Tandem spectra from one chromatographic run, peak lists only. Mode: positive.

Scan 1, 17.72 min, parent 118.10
55.9328 8
57.9341 3
58.0646 100
58.9445 12
59.0724 23
59.9312 16
61.9301 7
71.9256 4
72.9356 29
72.9407 4
76.9319 16
89.9059 4
98.9604 5

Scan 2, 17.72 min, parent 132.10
61.9270 12
62.9293 100
90.9030 58
102.9536 19
103.9575 32
113.9630 2

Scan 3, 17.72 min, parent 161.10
57.9323 35
59.9298 9
115.0528 62
117.0714 38
118.0640 50
119.0869 38
128.0606 13
133.0643 100
145.0725 56
146.0855 56

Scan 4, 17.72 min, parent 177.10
51.0233 4
57.9374 16
59.9295 12
65.0374 13
79.0526 9
91.0534 16
94.8997 100
98.9598 16
100.9509 8
100.9569 3
103.0529 5
107.0836 11
121.0970 6
135.9284 94
149.0241 24
158.9669 10
159.0843 20
159.1142 10
177.0992 7

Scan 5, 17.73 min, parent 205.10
81.0733 29
123.0849 78
133.0846 28
137.8885 29
149.0199 100

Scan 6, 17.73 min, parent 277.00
93.0684 21
129.8848 25
217.8492 32
217.8637 97
231.0980 67
231.1077 100

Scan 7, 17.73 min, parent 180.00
73.0263 55
107.0756 100

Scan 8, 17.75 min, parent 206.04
73.0299 100

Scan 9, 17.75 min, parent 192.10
105.9531 44
119.0453 71
133.9629 100
177.1321 86

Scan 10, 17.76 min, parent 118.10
58.0654 100
58.9401 4
59.0721 23
59.9300 27
61.9273 24
72.9375 26
76.9317 26

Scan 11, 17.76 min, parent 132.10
55.9372 2
61.9284 5
62.9294 100
72.9328 5
72.9384 8
90.9026 21
90.9401 6
103.9541 33

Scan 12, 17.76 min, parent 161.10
57.9351 31
65.0418 22
84.9596 48
133.0667 16
146.0846 100

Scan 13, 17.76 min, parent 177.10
57.9352 9
59.9293 15
65.0395 11
69.0703 3
77.0400 5
91.0571 15
94.9005 88
95.0898 5
98.9513 3
98.9618 5
101.0586 8
115.0528 6
121.0333 6
135.9278 100
135.9676 3
149.0248 37

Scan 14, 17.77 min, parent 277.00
127.8674 38
165.0527 100
217.8550 66
217.8663 16
231.0969 17

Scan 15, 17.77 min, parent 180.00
73.0263 22
93.0711 37
94.9777 12
108.0806 100

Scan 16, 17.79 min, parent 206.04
206.0784 33
206.1037 100

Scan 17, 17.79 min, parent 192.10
79.0507 100
91.0498 27

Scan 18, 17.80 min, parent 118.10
55.9359 11
57.8882 7
57.9339 11
58.0635 100
59.0721 36
59.9291 36
61.9272 9
67.9368 10
72.9328 14
72.9395 10
76.9333 24
83.9291 11
89.9417 19
116.0528 3

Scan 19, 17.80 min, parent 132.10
55.9359 6
61.9269 14
62.9270 100
73.9359 7
90.9039 31
102.9548 4
103.9532 19
103.9644 13

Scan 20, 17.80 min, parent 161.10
55.0537 21
57.9325 22
73.9278 25
77.0356 13
79.0557 26
84.9570 7
91.0489 55
105.0651 29
115.0528 8
145.0748 9
146.0825 100

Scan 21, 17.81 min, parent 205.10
123.0801 100
129.0762 10
149.0238 43

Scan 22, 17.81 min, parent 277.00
115.0021 19
129.8878 30
135.0344 20
173.0494 46
175.1101 12
183.0391 12
217.0824 39
231.0865 100
259.1497 56

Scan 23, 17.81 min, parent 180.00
73.0298 100
97.9339 56
105.0731 58

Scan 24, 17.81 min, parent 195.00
51.0220 11
55.0513 3
65.0395 15
77.0372 51
89.0620 2
93.0330 5
95.0481 100
121.0286 59
123.0801 27
139.0340 11
149.0557 34
151.0932 18
163.0746 29
167.0691 75
177.1013 26
177.1257 3

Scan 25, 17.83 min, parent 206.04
56.9616 33
131.0009 100

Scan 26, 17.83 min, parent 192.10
59.9284 19
77.0390 64
105.0611 100
105.0713 50
150.1323 30

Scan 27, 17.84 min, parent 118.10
55.9361 7
58.0643 100
59.0716 17
59.9306 26
61.9284 10
71.9312 4
72.9331 8
72.9401 6
76.9322 22

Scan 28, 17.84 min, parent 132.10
61.9286 11
62.9292 100
73.0271 4
89.9069 4
89.9323 4
90.9029 20
90.9774 7
103.9565 33

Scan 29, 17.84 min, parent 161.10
57.9336 34
77.0368 59
79.0578 24
84.9573 25
91.0554 100
117.0704 19
128.0627 51
133.0615 31
133.1006 21
145.0719 11
146.0809 43

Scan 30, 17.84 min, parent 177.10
57.9339 6
59.9307 9
65.0358 8
67.0529 2
79.0560 9
87.9350 2
91.0488 7
93.0367 7
93.0715 10
94.9015 53
95.0833 3
98.9607 8
100.9552 18
121.1029 26
128.0667 3
128.9620 15
135.0816 3
135.1185 12
135.9269 100
149.0195 54
159.0770 3
159.1189 23

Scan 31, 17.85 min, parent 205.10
79.0526 15
93.0647 22
115.0502 36
122.9654 37
123.0828 100
149.0221 85

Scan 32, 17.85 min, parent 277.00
112.9929 17
115.0782 35
149.0248 80
179.1014 88
201.8838 70
217.8578 36
231.0840 75
231.1043 100

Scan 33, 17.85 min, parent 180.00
108.0854 44
137.9695 50
139.0068 100

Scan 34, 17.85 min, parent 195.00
51.0221 7
55.0550 10
65.0400 18
69.0656 20
77.0380 72
81.0317 3
91.0526 13
93.0310 13
95.0481 92
95.0895 17
121.0279 81
133.0982 8
135.0447 8
136.0472 16
137.0921 4
139.0784 8
149.0507 8
149.0640 63
163.0797 28
167.0698 100

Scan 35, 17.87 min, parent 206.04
160.0966 100

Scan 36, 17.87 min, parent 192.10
73.0272 100

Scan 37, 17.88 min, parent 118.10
55.9362 11
57.9310 4
58.0655 100
59.0711 20
59.9282 26
61.9271 34
71.9366 2
72.9349 21
73.0266 2
76.9286 15
76.9380 18

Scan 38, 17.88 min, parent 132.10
55.9320 3
62.9281 100
62.9806 3
71.9306 5
72.9379 3
90.9000 43
103.9535 12
103.9613 12

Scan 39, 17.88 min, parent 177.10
55.0537 3
57.9333 28
59.9295 17
69.0668 5
77.0376 27
79.0529 40
81.0710 8
91.0522 15
93.0687 38
94.8980 93
95.0876 13
121.1041 51
135.9282 100
147.0933 4
149.0214 48

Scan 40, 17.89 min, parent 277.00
56.9676 12
95.0826 64
135.9265 57
173.0405 43
201.1701 69
202.0620 69
231.0932 50
235.1687 100
235.8470 88
262.1386 26

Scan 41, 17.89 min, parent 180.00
73.0284 32
108.0799 100

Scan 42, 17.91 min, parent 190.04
62.9354 100

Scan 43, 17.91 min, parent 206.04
73.0272 60
91.0515 100

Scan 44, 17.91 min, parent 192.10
64.9277 100
108.0869 18

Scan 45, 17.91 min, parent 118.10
57.9353 4
58.0646 100
59.0730 12
59.9295 15
61.9302 12
71.9275 13
72.9359 44
76.9285 13
76.9365 4
116.0546 3

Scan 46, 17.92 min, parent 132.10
61.9274 8
62.9276 100
63.9273 7
72.9359 7
90.9038 32
102.9510 11
103.9536 38
103.9638 6
116.0561 7

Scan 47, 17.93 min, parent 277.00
96.9957 49
115.0146 26
135.9356 57
137.9660 43
161.1352 31
173.0479 65
217.8674 100
262.1146 80

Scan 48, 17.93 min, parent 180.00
51.9426 82
65.0443 23
67.0495 23
108.0802 59
138.9597 100

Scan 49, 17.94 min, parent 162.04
57.9353 8
70.0636 17
72.0428 5
73.0279 100
91.0564 5
98.9589 9
116.0716 52
146.0934 20
147.0862 7

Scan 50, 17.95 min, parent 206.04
70.0618 22
118.9475 29
149.0244 64
160.0928 100

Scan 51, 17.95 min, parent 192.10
101.0551 100
133.9581 38

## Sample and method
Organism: Mus musculus
Instrument: ABI Sciex 5600 TripleTOF
This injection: material: serum; treatment: untreated control; genotype: wild type; chromatography: Reversed phase; ACQUITY UPLC BEH C18 (100 x 2.1mm,1.7um)
Project: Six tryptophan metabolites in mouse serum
